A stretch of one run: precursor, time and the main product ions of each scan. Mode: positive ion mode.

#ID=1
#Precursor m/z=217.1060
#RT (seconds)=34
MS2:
  105.0329   10.7
  118.0902   2.5
  129.0999   2.8
  132.0977   3.0
  141.9656   2.6
  151.0598   2.9
  179.0020   7.1
  190.0651   2.7
  193.9864   3.0
  195.0526   2.6
  198.0226   2.7
  206.1013   3.7
  215.0212   8.8
  217.1048   100.0

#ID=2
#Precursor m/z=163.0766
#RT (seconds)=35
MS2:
  83.0490   12.9
  105.0330   35.7
  127.0747   5.0
  131.0250   4.6
  137.0191   4.8
  163.0763   100.0

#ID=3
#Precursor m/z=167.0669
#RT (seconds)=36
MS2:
  84.0748   2.9
  84.9593   12.8
  103.0533   2.5
  105.0462   2.7
  107.0513   4.3
  111.0773   2.7
  111.1188   3.3
  116.0378   2.9
  120.0806   100.0
  120.9817   4.0
  121.0860   23.8
  143.9973   9.4
  152.0431   2.8
  167.0683   25.6

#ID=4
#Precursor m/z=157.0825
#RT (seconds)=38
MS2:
  97.0330   10.1
  97.0701   11.3
  100.9983   9.1
  106.9894   11.0
  111.0420   8.8
  111.0823   7.3
  112.0727   9.1
  125.0039   11.3
  126.0298   11.0
  130.9800   6.7
  134.9857   8.2
  140.0728   8.5
  147.0327   7.9
  157.0822   100.0

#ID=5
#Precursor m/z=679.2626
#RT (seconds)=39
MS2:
  214.1116   4.0
  234.0607   4.0
  301.0114   3.7
  326.9769   3.8
  337.1054   47.6
  338.1095   14.9
  340.9295   4.3
  344.3086   4.0
  353.0346   4.3
  365.1348   100.0
  366.1380   23.2
  495.5791   4.3
  525.8971   3.8
  535.5992   3.8

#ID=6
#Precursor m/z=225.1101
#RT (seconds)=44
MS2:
  81.0689   7.6
  83.0469   7.6
  109.0652   10.2
  133.1074   10.5
  139.0308   8.0
  150.9848   8.0
  175.0722   15.0
  177.0931   9.2
  181.1415   8.0
  196.0726   8.3
  201.9680   8.9
  206.1231   9.6
  207.1090   9.2
  225.1111   100.0

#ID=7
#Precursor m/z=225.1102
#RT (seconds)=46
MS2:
  99.0417   11.1
  105.0370   11.1
  121.0956   9.7
  127.1176   12.5
  134.0610   9.3
  159.9705   8.6
  161.0609   12.5
  169.0422   10.4
  183.0363   8.6
  189.9128   7.6
  194.0578   7.6
  200.9137   6.9
  209.1005   9.0
  225.1124   100.0

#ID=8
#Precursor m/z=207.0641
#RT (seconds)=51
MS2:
  100.0460   8.7
  101.0594   7.9
  105.0116   8.4
  118.0630   13.5
  131.0349   8.7
  147.0754   7.9
  149.0639   8.1
  171.0636   10.6
  185.0517   9.2
  187.0467   8.1
  188.0704   8.7
  189.0742   26.8
  192.0337   9.2
  207.0623   100.0

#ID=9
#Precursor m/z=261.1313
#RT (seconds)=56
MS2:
  119.8490   2.8
  125.0953   6.5
  143.1059   12.8
  155.0759   2.8
  163.0030   2.5
  171.0866   26.0
  173.0482   3.4
  179.0727   3.1
  180.0917   25.9
  183.0372   3.2
  199.0741   2.7
  217.0747   7.0
  228.1164   2.6
  261.1288   100.0

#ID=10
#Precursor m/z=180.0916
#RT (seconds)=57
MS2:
  93.0751   6.9
  125.0979   14.6
  127.0087   6.7
  133.0229   6.5
  144.0613   11.1
  151.0694   10.1
  155.0472   6.3
  162.0773   8.5
  170.1807   6.7
  170.9137   6.3
  171.0528   9.1
  171.0876   100.0
  173.0785   12.1
  180.0931   71.1

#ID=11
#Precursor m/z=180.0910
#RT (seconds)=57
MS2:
  95.0494   3.5
  118.0485   4.2
  123.0461   3.3
  124.0536   3.7
  143.1060   11.0
  144.0612   7.9
  147.0531   4.5
  159.0377   5.7
  165.0430   4.6
  167.0625   3.3
  170.0893   4.2
  171.0486   5.0
  171.0851   58.3
  180.0915   100.0

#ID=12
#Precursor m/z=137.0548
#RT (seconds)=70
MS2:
  109.0602   6.7
  126.0461   6.1
  137.0588   100.0

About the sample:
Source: Homo sapiens
Acquired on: maXis
Run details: material: feces
Title: Danone fermentation study
Keywords: fecal, fermentation, fermented foods
Repository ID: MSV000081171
